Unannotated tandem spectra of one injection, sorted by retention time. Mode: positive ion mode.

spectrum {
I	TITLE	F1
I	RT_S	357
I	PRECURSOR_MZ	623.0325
# m/z  intensidad
623.0319  999
540.0044  906
477.9865  361
538.2558  344
558.0153  286
565.2452  282
475.9914  203
393.9639  191
455.9823  167
566.2494  153
}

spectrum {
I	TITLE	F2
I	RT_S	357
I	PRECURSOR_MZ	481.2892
# m/z  intensidad
481.2891  999
355.2163  472
356.2195  106
357.2207  28
479.3076  27
479.3449  19
373.2268  16
383.3213  13
}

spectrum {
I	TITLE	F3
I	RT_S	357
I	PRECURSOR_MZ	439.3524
# m/z  intensidad
203.1617  999
191.1606  740
189.1457  434
205.1772  321
149.1105  266
119.0595  254
147.0945  247
121.0748  223
135.0929  213
133.0767  190
}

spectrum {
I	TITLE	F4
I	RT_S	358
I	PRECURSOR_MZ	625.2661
# m/z  intensidad
622.0284  999
623.0313  284
540.0034  153
625.2648  101
538.2553  63
477.9863  55
558.0146  50
565.2435  49
393.9637  42
475.9915  42
}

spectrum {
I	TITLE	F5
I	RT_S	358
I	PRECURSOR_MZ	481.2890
# m/z  intensidad
481.2890  999
355.2155  534
356.2203  146
479.3458  52
140.0458  37
153.0696  28
373.2253  25
109.0738  18
167.0487  18
168.0461  15
}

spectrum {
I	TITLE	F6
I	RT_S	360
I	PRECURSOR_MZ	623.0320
# m/z  intensidad
623.0315  999
540.0038  847
477.9861  343
558.0146  314
393.9651  211
475.9901  210
538.2565  199
455.9838  188
565.2438  159
413.9704  126
}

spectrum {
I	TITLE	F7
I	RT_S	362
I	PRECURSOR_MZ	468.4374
# m/z  intensidad
368.3445  999
311.2831  704
468.4371  468
369.3472  303
312.2876  168
328.3127  144
102.0633  121
465.3315  56
123.0914  43
329.3160  43
}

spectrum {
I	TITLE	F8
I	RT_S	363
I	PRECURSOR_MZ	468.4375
# m/z  intensidad
368.3437  999
311.2848  807
468.4376  471
369.3495  291
312.2879  170
102.0635  141
328.3148  114
370.3485  88
453.3346  79
123.0913  55
}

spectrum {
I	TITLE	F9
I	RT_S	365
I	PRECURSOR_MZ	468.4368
# m/z  intensidad
368.3456  999
311.2836  870
468.4378  474
369.3462  262
312.2891  235
328.3116  131
102.0626  114
453.3327  101
123.0915  74
313.2923  56
}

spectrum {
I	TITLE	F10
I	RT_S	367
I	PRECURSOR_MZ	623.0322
# m/z  intensidad
623.0318  999
540.0040  878
477.9860  377
558.0159  260
475.9901  217
393.9644  198
455.9841  169
413.9713  128
331.9450  112
541.0071  111
}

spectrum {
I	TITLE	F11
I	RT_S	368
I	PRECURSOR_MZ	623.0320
# m/z  intensidad
623.0318  999
540.0031  808
477.9864  299
558.0146  247
475.9897  189
393.9640  169
455.9829  160
415.9669  124
413.9697  115
541.0079  108
}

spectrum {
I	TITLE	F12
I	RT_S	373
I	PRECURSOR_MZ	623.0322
# m/z  intensidad
623.0309  999
540.0043  911
477.9855  324
558.0150  285
475.9897  209
393.9635  191
455.9827  170
413.9705  132
415.9677  124
541.0052  105
}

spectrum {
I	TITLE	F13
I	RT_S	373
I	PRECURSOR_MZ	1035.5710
# m/z  intensidad
1035.5690  999
1002.5736  665
1003.5732  396
969.5744  338
259.1556  312
970.5771  308
561.2655  274
593.2740  236
489.2040  215
594.2814  154
}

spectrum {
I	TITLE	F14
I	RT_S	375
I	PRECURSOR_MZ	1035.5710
# m/z  intensidad
1035.5719  999
1002.5763  806
1003.5742  497
969.5755  378
970.5820  373
259.1552  299
489.2098  283
561.2653  274
593.2770  260
937.5849  172
}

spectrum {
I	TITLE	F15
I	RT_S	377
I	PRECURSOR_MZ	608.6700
# m/z  intensidad
608.6700  999
296.3198  174
352.3843  151
590.6657  55
353.3880  43
591.6606  36
297.3265  31
550.2580  30
606.3950  23
300.3142  16
}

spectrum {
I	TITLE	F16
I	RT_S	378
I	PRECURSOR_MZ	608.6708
# m/z  intensidad
608.6697  999
296.3213  211
352.3857  159
353.3894  57
590.6625  56
297.3203  48
591.6588  39
356.3797  30
338.3662  24
550.2518  23
}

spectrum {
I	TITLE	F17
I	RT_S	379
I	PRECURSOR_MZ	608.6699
# m/z  intensidad
608.6692  999
296.3192  244
352.3864  213
590.6574  75
353.3898  49
297.3231  44
591.6581  40
300.3163  32
547.2302  22
356.3778  21
}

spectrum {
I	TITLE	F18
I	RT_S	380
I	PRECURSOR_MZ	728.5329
# m/z  intensidad
276.2194  999
548.4626  703
184.0546  510
260.2234  378
167.1211  296
294.2299  266
530.4555  260
549.4696  228
514.4598  222
277.2217  221
}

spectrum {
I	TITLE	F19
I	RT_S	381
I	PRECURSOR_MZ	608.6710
# m/z  intensidad
608.6702  999
296.3199  270
352.3847  242
547.2324  102
590.6564  83
297.3222  53
353.3867  49
591.6644  32
548.2351  28
300.3115  25
}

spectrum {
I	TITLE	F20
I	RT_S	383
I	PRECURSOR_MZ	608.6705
# m/z  intensidad
608.6708  999
296.3203  240
352.3858  196
590.6580  72
547.2311  63
353.3888  56
297.3226  54
591.6628  39
356.3810  37
548.2322  29
}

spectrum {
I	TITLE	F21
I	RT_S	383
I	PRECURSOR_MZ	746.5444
# m/z  intensidad
260.2240  999
272.2462  647
514.4566  535
532.4710  495
184.0557  409
566.4770  389
278.2364  329
231.1950  316
534.4860  300
261.2200  288
}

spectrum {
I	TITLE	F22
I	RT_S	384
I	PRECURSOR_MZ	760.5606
# m/z  intensidad
184.0541  999
272.2472  295
429.3648  232
603.5383  196
257.2132  154
273.2053  135
411.3547  129
138.0671  125
275.2235  118
757.5049  117
}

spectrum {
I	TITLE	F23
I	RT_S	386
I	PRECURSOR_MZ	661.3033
# m/z  intensidad
575.2644  999
661.3028  776
515.2421  659
473.2296  470
459.2157  360
487.2433  324
576.2689  309
516.2463  232
547.2681  179
601.2789  143
}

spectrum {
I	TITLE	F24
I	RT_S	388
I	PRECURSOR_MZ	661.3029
# m/z  intensidad
575.2629  999
661.3033  733
515.2401  540
473.2275  385
576.2672  330
459.2137  286
487.2461  277
601.2767  211
659.4410  197
474.2319  190
}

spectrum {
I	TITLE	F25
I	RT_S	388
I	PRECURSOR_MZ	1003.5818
# m/z  intensidad
1003.5834  999
970.5851  734
971.5814  442
259.1547  388
937.5860  312
938.5865  238
694.3696  143
1001.5717  129
529.2773  123
695.3708  115
}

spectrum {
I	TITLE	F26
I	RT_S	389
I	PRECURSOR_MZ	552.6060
# m/z  intensidad
552.6063  999
296.3204  545
550.6266  250
534.5938  92
297.3241  74
300.3166  52
282.2990  46
210.0571  43
535.6037  33
240.0759  32
}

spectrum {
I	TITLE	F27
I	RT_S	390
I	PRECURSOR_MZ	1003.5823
# m/z  intensidad
1003.5768  999
970.5831  927
971.5832  409
937.5819  344
259.1550  287
938.5983  174
1001.5670  163
972.5924  162
694.3708  151
969.5696  129
}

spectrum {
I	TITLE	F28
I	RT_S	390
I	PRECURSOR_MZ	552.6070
# m/z  intensidad
552.6048  999
296.3198  600
550.6276  199
297.3226  119
300.3163  68
534.5978  62
535.5969  48
282.3067  41
550.4016  37
210.0585  36
}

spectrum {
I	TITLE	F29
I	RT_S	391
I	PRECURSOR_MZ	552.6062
# m/z  intensidad
552.6066  999
296.3201  480
550.6268  156
297.3240  107
534.5944  76
210.0594  50
300.3163  46
182.0616  31
535.5992  29
282.3046  29
}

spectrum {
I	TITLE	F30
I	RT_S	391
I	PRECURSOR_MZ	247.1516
# m/z  intensidad
124.0609  999
148.0634  164
165.0926  102
125.0642  82
107.0333  56
83.0297  36
}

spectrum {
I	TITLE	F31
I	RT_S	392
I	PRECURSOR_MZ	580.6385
# m/z  intensidad
580.6388  999
578.6591  247
296.3218  181
324.3514  133
368.3458  110
268.2869  95
352.3846  67
577.2681  66
562.6283  56
325.3565  51
}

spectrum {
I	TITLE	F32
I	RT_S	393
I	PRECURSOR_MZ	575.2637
# m/z  intensidad
575.2635  999
572.3534  113
515.2441  101
516.2495  98
573.3596  86
487.2403  69
556.4529  49
473.2063  34
517.2465  34
572.3970  31
}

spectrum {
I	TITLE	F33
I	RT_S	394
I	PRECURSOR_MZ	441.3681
# m/z  intensidad
441.3678  999
287.2248  106
149.0735  64
135.0927  53
233.1753  53
177.1441  39
189.1448  38
288.2295  36
423.3555  35
191.1609  35
}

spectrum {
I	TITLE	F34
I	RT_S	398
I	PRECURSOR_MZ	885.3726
# m/z  intensidad
885.3751  999
119.0599  612
767.2931  539
807.3245  429
441.3687  358
689.2458  333
768.2982  309
649.2148  262
808.3304  218
442.3705  184
}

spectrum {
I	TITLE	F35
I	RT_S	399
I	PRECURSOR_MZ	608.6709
# m/z  intensidad
608.6705  999
547.2689  281
352.3868  181
296.3202  181
548.2725  97
590.6590  81
353.3898  54
297.3251  44
591.6599  32
356.3801  25
}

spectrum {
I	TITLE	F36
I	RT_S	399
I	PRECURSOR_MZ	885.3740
# m/z  intensidad
885.3730  999
119.0594  717
767.2925  534
807.3258  432
689.2452  345
768.2949  316
649.2101  234
808.3275  202
690.2440  134
650.2147  116
}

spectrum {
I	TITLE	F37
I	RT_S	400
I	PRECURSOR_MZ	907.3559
# m/z  intensidad
907.3563  999
473.3527  33
437.1828  26
575.2670  25
904.6409  22
905.5853  22
904.5879  21
430.3597  16
886.3952  14
661.3116  14
}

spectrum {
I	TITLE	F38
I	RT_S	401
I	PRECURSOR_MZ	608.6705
# m/z  intensidad
608.6700  999
296.3203  241
352.3863  216
547.2694  214
590.6594  72
548.2714  70
353.3906  61
297.3228  55
591.6614  32
300.3131  29
}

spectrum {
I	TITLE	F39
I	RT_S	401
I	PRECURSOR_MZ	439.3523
# m/z  intensidad
439.3521  999
149.0734  110
287.2251  104
233.1726  69
189.1442  63
137.1085  60
123.0908  57
121.0753  57
95.0561  51
205.1409  51
}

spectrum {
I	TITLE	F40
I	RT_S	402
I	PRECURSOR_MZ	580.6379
# m/z  intensidad
580.6392  999
296.3205  186
324.3535  169
578.6595  163
268.2866  81
562.6244  70
325.3567  56
352.3823  44
563.6309  42
577.3837  34
}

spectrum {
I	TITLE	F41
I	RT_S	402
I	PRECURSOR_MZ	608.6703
# m/z  intensidad
608.6701  999
352.3853  206
296.3202  198
590.6612  72
297.3229  61
353.3876  45
591.6655  32
356.3807  28
547.2666  27
300.3154  26
}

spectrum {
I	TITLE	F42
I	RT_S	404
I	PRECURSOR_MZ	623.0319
# m/z  intensidad
623.0315  999
540.0040  874
477.9854  370
558.0159  331
393.9647  226
475.9903  225
455.9829  190
415.9664  129
413.9711  129
331.9437  113
}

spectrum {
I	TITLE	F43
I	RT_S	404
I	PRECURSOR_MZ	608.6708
# m/z  intensidad
608.6699  999
296.3202  210
352.3863  174
590.6588  73
297.3242  51
353.3883  51
591.6678  29
300.3146  28
356.3784  15
324.3556  13
}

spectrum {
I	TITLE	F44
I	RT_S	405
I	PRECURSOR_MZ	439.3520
# m/z  intensidad
439.3510  999
423.3518  158
121.0755  152
149.0739  145
437.1884  141
135.0911  118
149.1095  112
109.0733  109
163.1260  109
123.0928  103
}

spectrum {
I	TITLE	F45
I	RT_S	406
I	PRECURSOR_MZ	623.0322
# m/z  intensidad
623.0317  999
540.0033  833
477.9870  309
558.0146  265
393.9639  202
475.9906  170
455.9832  165
413.9703  121
415.9666  121
331.9439  99
}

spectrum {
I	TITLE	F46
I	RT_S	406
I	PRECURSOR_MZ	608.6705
# m/z  intensidad
608.6697  999
296.3199  184
352.3856  184
590.6587  72
353.3881  61
297.3234  53
147.0210  45
591.6644  30
300.3150  22
324.3531  17
}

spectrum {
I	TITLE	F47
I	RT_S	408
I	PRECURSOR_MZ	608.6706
# m/z  intensidad
608.6697  999
296.3203  205
352.3866  172
590.6600  64
147.0213  62
297.3233  48
353.3902  45
591.6622  29
324.3528  18
300.3140  17
}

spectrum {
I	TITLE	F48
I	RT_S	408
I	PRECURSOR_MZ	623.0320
# m/z  intensidad
623.0323  999
540.0042  845
477.9848  299
558.0150  280
393.9637  174
475.9888  169
413.9719  129
455.9832  128
331.9439  106
415.9668  103
}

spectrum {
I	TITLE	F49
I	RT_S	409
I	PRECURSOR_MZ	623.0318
# m/z  intensidad
623.0316  999
540.0038  898
477.9853  329
558.0149  276
393.9643  195
475.9891  182
455.9824  163
413.9713  103
415.9657  99
541.0057  97
}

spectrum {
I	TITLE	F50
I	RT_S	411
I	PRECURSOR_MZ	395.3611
# m/z  intensidad
159.0954  999
145.0781  930
395.3589  599
133.0770  480
147.0942  472
173.1130  323
131.0614  306
95.0558  298
157.0787  293
105.0417  287
}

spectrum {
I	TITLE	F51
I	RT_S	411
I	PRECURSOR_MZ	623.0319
# m/z  intensidad
623.0311  999
540.0033  911
477.9858  324
558.0146  282
393.9633  184
475.9896  181
455.9824  158
413.9714  128
415.9652  117
331.9442  103
}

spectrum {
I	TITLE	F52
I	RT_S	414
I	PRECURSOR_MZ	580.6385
# m/z  intensidad
580.6379  999
578.6592  252
324.3525  183
296.3192  152
352.3840  83
268.2862  66
562.6295  64
297.3256  58
325.3553  50
563.6306  44
}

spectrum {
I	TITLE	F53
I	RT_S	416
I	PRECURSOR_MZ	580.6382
# m/z  intensidad
580.6387  999
578.6596  243
296.3211  174
324.3536  173
562.6268  66
352.3876  62
268.2868  48
297.3245  45
325.3570  37
563.6285  31
}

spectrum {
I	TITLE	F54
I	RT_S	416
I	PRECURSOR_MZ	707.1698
# m/z  intensidad
707.1699  999
357.0596  160
355.0637  119
361.0219  101
356.0617  90
184.0524  72
299.0505  66
359.0190  64
223.0503  63
360.0220  61
}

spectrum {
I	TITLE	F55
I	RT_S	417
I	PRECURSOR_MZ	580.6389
# m/z  intensidad
580.6382  999
578.6595  265
296.3196  195
324.3542  177
268.2863  78
562.6290  62
352.3851  60
563.6311  39
325.3570  38
297.3248  33
}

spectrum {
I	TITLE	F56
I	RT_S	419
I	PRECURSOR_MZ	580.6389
# m/z  intensidad
580.6387  999
578.6588  229
296.3190  179
324.3525  169
562.6259  86
268.2858  75
352.3864  66
325.3561  33
297.3227  32
563.6328  24
}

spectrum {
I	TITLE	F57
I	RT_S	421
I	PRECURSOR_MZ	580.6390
# m/z  intensidad
580.6388  999
578.6611  220
296.3199  191
324.3535  154
268.2873  70
562.6252  69
352.3846  57
563.6325  41
297.3234  38
325.3572  37
}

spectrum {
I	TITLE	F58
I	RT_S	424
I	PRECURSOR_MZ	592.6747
# m/z  intensidad
592.6752  999
590.4801  14
590.4418  13
589.4376  12
469.3624  10
284.3200  9
533.2557  9
333.2005  8
534.2627  8
590.3682  7
}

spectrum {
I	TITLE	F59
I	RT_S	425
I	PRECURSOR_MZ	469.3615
# m/z  intensidad
469.3589  999
467.3637  140
429.3066  64
109.0734  62
427.3550  48
467.2495  47
}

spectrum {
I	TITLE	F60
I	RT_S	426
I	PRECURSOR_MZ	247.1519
# m/z  intensidad
124.0618  999
148.0645  336
107.0332  117
165.0927  100
189.0957  56
125.0634  32
149.0700  31
}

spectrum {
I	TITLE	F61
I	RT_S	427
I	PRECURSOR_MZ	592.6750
# m/z  intensidad
592.6740  999
589.4443  16
590.4711  15
284.3144  10
296.3206  10
533.2517  8
282.3077  7
590.6471  6
313.2633  6
338.3675  6
}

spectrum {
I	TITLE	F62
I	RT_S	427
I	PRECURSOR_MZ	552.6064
# m/z  intensidad
552.6063  999
296.3204  582
550.6265  443
297.3244  113
534.5948  107
549.4468  80
300.3151  53
535.6016  48
550.4544  44
282.3029  22
}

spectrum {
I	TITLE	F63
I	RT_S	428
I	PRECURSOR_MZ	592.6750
# m/z  intensidad
592.6755  999
590.4720  14
340.3887  11
533.2484  9
313.2613  7
284.3177  7
589.3948  6
121.0756  6
590.6662  5
282.2982  5
}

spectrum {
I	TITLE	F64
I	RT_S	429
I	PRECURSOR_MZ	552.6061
# m/z  intensidad
552.6055  999
296.3191  550
550.6278  441
297.3221  78
534.5928  70
282.3065  42
549.4465  39
550.4502  34
300.3155  33
535.5972  30
}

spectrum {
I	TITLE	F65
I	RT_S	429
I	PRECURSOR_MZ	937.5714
# m/z  intensidad
937.5708  999
609.2697  489
935.5551  464
554.2537  358
695.3053  356
696.3112  270
934.5461  246
917.5549  162
918.5392  160
553.2491  159
}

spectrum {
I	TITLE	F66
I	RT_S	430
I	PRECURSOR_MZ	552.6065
# m/z  intensidad
552.6058  999
296.3203  507
550.6266  422
297.3225  117
534.5968  82
300.3154  67
535.5978  46
301.3281  23
282.3044  22
324.3550  20
}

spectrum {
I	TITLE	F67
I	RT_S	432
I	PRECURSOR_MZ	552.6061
# m/z  intensidad
552.6066  999
296.3204  624
550.6267  405
297.3228  120
497.2737  69
534.5935  59
300.3139  47
282.3047  25
535.5939  25
190.0332  25
}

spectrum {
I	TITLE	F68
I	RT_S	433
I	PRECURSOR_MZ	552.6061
# m/z  intensidad
552.6066  999
296.3199  442
550.6266  337
297.3236  132
497.2773  117
534.5962  86
300.3150  41
535.6022  28
285.1098  27
498.2744  26
}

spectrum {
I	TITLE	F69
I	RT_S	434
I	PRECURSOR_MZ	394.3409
# m/z  intensidad
394.3401  999
134.0722  135
322.2416  19
323.2527  18
81.0380  15
159.0976  15
111.0877  11
145.0778  11
109.0742  11
157.0778  11
}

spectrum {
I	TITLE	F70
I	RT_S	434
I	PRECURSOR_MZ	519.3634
# m/z  intensidad
519.3632  999
169.0262  271
459.3366  131
517.4203  85
517.3926  71
517.3505  52
517.4637  46
263.1594  31
123.0936  30
516.3672  30
}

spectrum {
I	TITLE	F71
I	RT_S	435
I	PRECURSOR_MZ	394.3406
# m/z  intensidad
394.3401  999
134.0720  130
323.2500  29
322.2437  22
135.0747  10
145.0780  9
95.0560  7
146.0803  6
105.0417  6
185.1167  6
}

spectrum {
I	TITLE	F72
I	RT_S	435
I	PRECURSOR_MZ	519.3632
# m/z  intensidad
519.3628  999
169.0258  286
459.3384  133
517.4164  53
517.3730  50
517.4606  39
460.3410  27
109.0747  25
124.0589  19
451.2852  18
}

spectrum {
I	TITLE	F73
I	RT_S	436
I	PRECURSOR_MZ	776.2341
# m/z  intensidad
355.0615  999
299.0493  475
359.0202  368
356.0608  347
371.0935  315
223.0477  264
284.9973  214
357.0602  197
429.0819  185
300.0507  134
}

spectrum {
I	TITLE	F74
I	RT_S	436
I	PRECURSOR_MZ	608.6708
# m/z  intensidad
608.6705  999
296.3201  230
352.3860  220
590.6595  70
353.3898  56
297.3239  51
300.3159  33
591.6636  31
356.3800  31
324.3522  13
}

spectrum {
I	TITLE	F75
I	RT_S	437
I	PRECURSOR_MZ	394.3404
# m/z  intensidad
394.3409  999
134.0723  156
323.2515  23
322.2435  20
145.0773  14
95.0554  11
268.1667  10
135.0711  9
109.0745  8
123.0903  8
}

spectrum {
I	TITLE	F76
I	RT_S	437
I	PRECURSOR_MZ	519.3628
# m/z  intensidad
519.3630  999
169.0272  209
459.3401  164
517.3753  67
516.3750  63
460.3438  54
517.4189  53
170.0289  46
517.4749  29
444.3805  23
}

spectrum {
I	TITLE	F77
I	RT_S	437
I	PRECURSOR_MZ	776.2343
# m/z  intensidad
355.0610  999
299.0497  504
359.0200  454
356.0627  414
223.0488  365
371.0920  332
429.0852  243
284.9976  239
357.0583  213
281.0384  165
}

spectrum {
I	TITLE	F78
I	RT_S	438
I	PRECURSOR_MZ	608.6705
# m/z  intensidad
608.6708  999
296.3202  224
352.3859  215
590.6605  73
353.3907  58
297.3233  45
591.6630  34
300.3151  24
356.3812  23
338.3698  14
}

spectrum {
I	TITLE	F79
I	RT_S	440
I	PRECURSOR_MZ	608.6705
# m/z  intensidad
608.6704  999
296.3201  251
352.3857  203
590.6587  66
353.3885  61
297.3242  48
591.6655  35
300.3153  27
356.3815  21
324.3535  12
}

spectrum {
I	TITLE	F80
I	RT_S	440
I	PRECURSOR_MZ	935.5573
# m/z  intensidad
935.5582  999
607.2555  802
638.2722  299
693.2977  282
608.2566  244
552.2352  227
918.5541  187
933.5430  178
589.2495  117
609.2631  116
}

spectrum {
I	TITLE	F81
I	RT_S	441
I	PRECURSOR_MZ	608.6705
# m/z  intensidad
608.6698  999
296.3201  226
352.3848  215
590.6591  67
353.3884  54
297.3225  51
591.6606  32
300.3145  21
356.3799  20
324.3530  15
}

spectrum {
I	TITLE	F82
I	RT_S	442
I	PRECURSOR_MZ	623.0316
# m/z  intensidad
623.0312  999
540.0030  850
477.9851  268
558.0148  266
475.9896  195
393.9630  184
455.9840  155
415.9655  130
541.0081  112
413.9688  105
}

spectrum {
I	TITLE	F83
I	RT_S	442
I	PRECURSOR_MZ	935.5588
# m/z  intensidad
935.5600  999
607.2530  692
608.2566  396
638.2733  341
693.2949  318
552.2372  307
933.5433  220
919.5491  172
918.5558  170
589.2440  167
}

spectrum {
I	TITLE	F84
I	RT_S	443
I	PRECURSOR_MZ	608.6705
# m/z  intensidad
608.6703  999
296.3201  215
352.3854  210
590.6595  74
353.3885  51
297.3232  44
591.6633  31
300.3154  23
356.3807  23
338.3703  16
}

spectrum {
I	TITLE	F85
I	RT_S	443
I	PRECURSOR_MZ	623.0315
# m/z  intensidad
623.0318  999
540.0042  905
477.9854  336
558.0145  266
475.9902  200
393.9637  179
455.9841  158
413.9701  132
415.9673  124
351.9528  96
}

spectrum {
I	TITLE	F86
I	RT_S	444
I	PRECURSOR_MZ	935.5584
# m/z  intensidad
935.5571  999
607.2554  532
693.2910  269
638.2737  250
608.2529  203
918.5478  188
933.5408  188
552.2351  174
694.2977  147
589.2400  145
}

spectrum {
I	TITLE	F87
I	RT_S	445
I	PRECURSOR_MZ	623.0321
# m/z  intensidad
623.0314  999
540.0039  965
477.9849  356
558.0150  321
475.9895  219
393.9637  193
455.9827  171
415.9677  132
413.9711  119
331.9450  117
}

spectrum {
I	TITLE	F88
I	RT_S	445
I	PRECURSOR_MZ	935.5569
# m/z  intensidad
935.5606  999
607.2556  640
933.5416  461
608.2549  312
693.2961  290
589.2413  266
661.3029  217
915.5315  207
609.2524  186
919.5264  176
}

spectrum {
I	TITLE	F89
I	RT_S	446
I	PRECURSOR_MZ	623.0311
# m/z  intensidad
623.0317  999
540.0032  971
477.9860  380
558.0140  315
475.9901  216
393.9646  191
455.9829  181
413.9702  150
415.9662  123
331.9446  118
}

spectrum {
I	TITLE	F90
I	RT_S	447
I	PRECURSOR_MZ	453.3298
# m/z  intensidad
187.0173  999
188.0211  149
453.3266  104
205.0284  74
105.0409  48
95.0613  38
451.2339  37
}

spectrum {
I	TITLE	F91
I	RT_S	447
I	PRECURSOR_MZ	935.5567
# m/z  intensidad
935.5605  999
933.5493  839
607.2531  381
661.3026  280
915.5377  269
552.2358  234
693.2914  216
917.5349  200
608.2583  199
918.5399  198
}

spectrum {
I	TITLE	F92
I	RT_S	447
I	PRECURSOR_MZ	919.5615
# m/z  intensidad
919.5579  999
607.2533  353
520.2470  250
917.5518  211
903.5495  184
608.2631  183
606.2875  170
902.5514  157
901.5456  151
575.2646  116
}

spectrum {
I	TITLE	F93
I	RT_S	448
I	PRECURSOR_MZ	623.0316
# m/z  intensidad
540.0040  999
623.0325  982
477.9847  349
558.0143  340
475.9905  234
393.9640  231
455.9832  216
413.9718  164
415.9672  133
331.9445  127
}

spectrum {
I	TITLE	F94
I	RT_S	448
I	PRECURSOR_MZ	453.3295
# m/z  intensidad
187.0173  999
188.0222  198
109.0727  92
195.0798  92
453.3260  92
451.3457  64
143.0594  60
}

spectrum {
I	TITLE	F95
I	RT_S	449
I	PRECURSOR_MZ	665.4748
# m/z  intensidad
665.4758  999
663.4595  256
193.1023  133
495.2677  73
235.0784  66
496.2635  62
439.1965  61
551.3243  59
352.3840  57
237.0963  56
}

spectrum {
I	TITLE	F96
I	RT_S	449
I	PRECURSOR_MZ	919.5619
# m/z  intensidad
919.5612  999
917.5541  310
606.2827  231
901.5460  210
902.5524  186
607.2584  177
575.2649  173
903.5473  142
661.2991  134
520.2378  130
}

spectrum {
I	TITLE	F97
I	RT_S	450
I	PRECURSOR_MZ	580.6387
# m/z  intensidad
580.6381  999
578.6581  262
296.3199  145
324.3527  142
352.3867  82
562.6235  80
268.2863  75
325.3560  52
297.3228  50
563.6289  30
}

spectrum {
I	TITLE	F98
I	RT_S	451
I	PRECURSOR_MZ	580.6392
# m/z  intensidad
580.6387  999
578.6591  249
324.3532  198
296.3191  157
268.2884  79
562.6298  70
352.3851  50
325.3561  37
297.3223  32
563.6353  28
}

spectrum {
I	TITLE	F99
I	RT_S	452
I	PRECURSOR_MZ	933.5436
# m/z  intensidad
933.5412  999
636.2569  593
550.2198  561
605.2401  275
637.2607  233
916.5325  231
607.2546  213
551.2255  177
549.2111  164
917.5422  150
}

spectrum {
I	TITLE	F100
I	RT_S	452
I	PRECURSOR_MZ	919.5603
# m/z  intensidad
919.5635  999
917.5483  457
624.2574  304
575.2649  265
661.2997  262
902.5565  235
901.5543  206
536.2385  201
622.2762  183
903.5572  128
}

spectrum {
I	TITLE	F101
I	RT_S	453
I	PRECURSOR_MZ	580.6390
# m/z  intensidad
580.6374  999
578.6583  253
324.3531  160
296.3202  133
562.6284  86
352.3854  79
268.2886  51
325.3576  49
297.3253  41
353.3894  26
}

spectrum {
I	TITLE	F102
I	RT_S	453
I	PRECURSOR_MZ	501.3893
# m/z  intensidad
501.3889  999
469.3612  653
470.3660  243
487.3734  35
471.3731  32
499.4061  30
468.4197  30
499.3562  24
283.2505  23
498.3967  23
}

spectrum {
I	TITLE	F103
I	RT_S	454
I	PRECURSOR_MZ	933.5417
# m/z  intensidad
933.5405  999
605.2427  607
550.2219  501
636.2589  434
545.2153  326
606.2448  316
916.5368  252
607.2529  235
691.2769  200
637.2620  179
}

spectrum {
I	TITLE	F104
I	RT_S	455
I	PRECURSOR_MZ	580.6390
# m/z  intensidad
580.6388  999
578.6592  260
324.3531  198
296.3212  166
562.6251  77
352.3871  72
268.2862  59
297.3231  45
325.3564  38
563.6262  26
}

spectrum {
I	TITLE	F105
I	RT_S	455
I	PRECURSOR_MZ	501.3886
# m/z  intensidad
501.3865  999
469.3604  613
470.3643  205
499.3601  55
471.3654  49
499.4022  42
255.2146  35
498.3917  33
499.2886  31
463.3447  29
}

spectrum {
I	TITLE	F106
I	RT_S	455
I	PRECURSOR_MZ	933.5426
# m/z  intensidad
605.2382  999
933.5427  748
606.2416  406
691.2816  401
550.2193  287
545.2178  267
636.2580  228
607.2545  200
637.2601  181
546.2172  158
}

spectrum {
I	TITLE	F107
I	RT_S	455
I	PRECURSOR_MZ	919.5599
# m/z  intensidad
917.5468  999
919.5654  686
593.2405  286
591.2568  274
575.2642  257
536.2371  217
679.2736  204
622.2764  195
592.2542  190
677.2983  190
}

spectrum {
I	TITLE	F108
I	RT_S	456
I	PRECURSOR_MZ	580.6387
# m/z  intensidad
580.6379  999
578.6594  250
324.3520  166
296.3196  149
268.2867  74
562.6284  72
352.3858  63
325.3562  43
297.3253  37
563.6364  22
}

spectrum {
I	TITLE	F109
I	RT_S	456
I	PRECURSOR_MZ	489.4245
# m/z  intensidad
489.4224  999
487.4083  497
137.1106  27
487.2576  27
}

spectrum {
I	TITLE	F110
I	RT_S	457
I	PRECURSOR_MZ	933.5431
# m/z  intensidad
605.2394  999
933.5377  493
691.2791  480
606.2462  379
545.2148  364
607.2542  318
692.2806  287
546.2239  214
917.5399  176
550.2225  147
}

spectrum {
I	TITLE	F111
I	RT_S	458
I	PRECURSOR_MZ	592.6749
# m/z  intensidad
592.6748  999
340.3818  10
282.3044  9
590.4738  9
312.3159  8
589.4259  6
547.2792  6
590.5682  6
284.3186  6
340.3475  5
}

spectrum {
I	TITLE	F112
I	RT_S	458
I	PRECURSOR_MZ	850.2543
# m/z  intensidad
355.0616  999
359.0215  360
356.0625  315
371.0934  292
299.0511  285
429.0819  212
284.9973  203
223.0466  201
357.0595  177
372.0915  122
}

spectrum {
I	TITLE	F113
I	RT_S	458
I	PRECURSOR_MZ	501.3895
# m/z  intensidad
501.3886  999
469.3613  592
470.3619  233
498.3990  202
499.4058  134
471.3738  50
499.4650  38
163.0512  35
283.2487  35
459.3595  33
}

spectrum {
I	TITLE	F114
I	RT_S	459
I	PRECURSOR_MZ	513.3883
# m/z  intensidad
513.3874  999
481.3616  836
283.2496  320
256.2500  280
482.3653  260
208.1863  111
511.4053  76
284.2495  72
483.3703  64
274.2596  49
}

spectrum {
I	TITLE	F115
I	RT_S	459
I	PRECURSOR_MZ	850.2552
# m/z  intensidad
355.0616  999
371.0923  437
356.0619  361
359.0202  346
429.0818  292
299.0502  264
223.0470  244
357.0602  209
284.9975  171
372.0931  150
}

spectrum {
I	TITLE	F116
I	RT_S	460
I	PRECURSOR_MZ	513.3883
# m/z  intensidad
513.3892  999
481.3603  719
256.2504  452
283.2507  344
482.3632  223
483.3708  162
511.4106  127
257.2540  123
237.0928  89
208.1918  83
}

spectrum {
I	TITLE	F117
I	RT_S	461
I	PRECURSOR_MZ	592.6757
# m/z  intensidad
592.6744  999
589.4753  13
340.3848  12
590.5517  9
589.4335  8
590.4336  8
590.4781  8
123.0154  6
284.3189  5
547.2858  5
}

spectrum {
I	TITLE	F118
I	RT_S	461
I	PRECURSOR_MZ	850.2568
# m/z  intensidad
355.0621  999
356.0631  357
371.0930  325
299.0509  310
359.0194  259
429.0844  198
223.0489  196
360.0203  154
341.0052  145
284.9999  118
}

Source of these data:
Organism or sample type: Trachymyrmex septentrionalis and its fungal garden
Acquired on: impact HD
Latitude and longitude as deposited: 34.69 N, 78.62 W
Material: fungus garden
Extract: dichloromethane:methanol 2:1
Data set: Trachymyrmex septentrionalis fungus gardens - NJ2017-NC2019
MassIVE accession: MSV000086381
